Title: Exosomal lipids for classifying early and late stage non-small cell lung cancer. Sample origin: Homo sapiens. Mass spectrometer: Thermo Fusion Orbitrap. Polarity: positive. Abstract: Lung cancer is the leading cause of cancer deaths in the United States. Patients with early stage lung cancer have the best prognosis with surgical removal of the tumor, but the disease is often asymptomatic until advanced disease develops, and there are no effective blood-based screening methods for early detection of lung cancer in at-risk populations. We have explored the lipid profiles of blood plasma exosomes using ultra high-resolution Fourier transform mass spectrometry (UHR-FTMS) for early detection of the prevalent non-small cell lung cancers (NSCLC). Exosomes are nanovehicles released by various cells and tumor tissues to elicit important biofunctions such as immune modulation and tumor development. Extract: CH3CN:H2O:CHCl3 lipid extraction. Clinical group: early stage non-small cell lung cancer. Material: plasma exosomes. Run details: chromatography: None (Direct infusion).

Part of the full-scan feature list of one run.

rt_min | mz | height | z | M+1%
1.05 | 789.619 | 3.5e5 | - | -
1.14 | 289.293 | 1.1e6 | - | -
1.23 | 389.257 | 7.3e5 | - | -
1.40 | 260.258 | 1.5e5 | - | -
1.40 | 825.694 | 1.5e5 | - | -
1.40 | 455.249 | 1.2e5 | - | -
1.49 | 877.805 | 3.3e6 | - | -
1.49 | 272.258 | 9.2e5 | 1 | 17
1.49 | 389.257 | 8.6e5 | - | -
1.49 | 284.258 | 3.3e5 | - | -
1.49 | 470.296 | 1.9e5 | - | -
1.49 | 690.427 | 1.8e5 | - | -
1.49 | 934.741 | 1.8e5 | - | -
1.49 | 367.196 | 1.6e5 | - | -
1.58 | 789.619 | 3.3e5 | - | -
1.58 | 583.470 | 2.8e5 | - | -
1.58 | 558.349 | 2.7e5 | - | -
1.58 | 602.375 | 2.3e5 | - | -
1.58 | 646.401 | 2.0e5 | - | -
1.58 | 606.546 | 1.8e5 | - | -
1.58 | 506.317 | 1.8e5 | - | -
1.58 | 584.473 | 1.7e5 | - | -
1.58 | 602.338 | 1.7e5 | - | -
1.58 | 670.510 | 1.6e5 | - | -
1.58 | 485.388 | 1.5e5 | - | -
1.58 | 656.458 | 1.5e5 | - | -
1.58 | 534.312 | 1.5e5 | - | -
1.58 | 578.338 | 1.5e5 | - | -
1.58 | 653.415 | 1.4e5 | - | -
1.58 | 674.672 | 1.3e5 | - | -
1.58 | 434.285 | 1.3e5 | - | -
1.58 | 548.301 | 1.3e5 | - | -
1.58 | 576.323 | 1.2e5 | - | -
1.58 | 852.713 | 1.2e5 | - | -
1.67 | 579.518 | 2.0e5 | - | -
1.67 | 462.291 | 1.6e5 | - | -
1.67 | 558.312 | 1.4e5 | - | -
1.76 | 312.290 | 1.7e5 | - | -
1.76 | 446.260 | 1.5e5 | - | -
1.76 | 654.515 | 1.4e5 | - | -
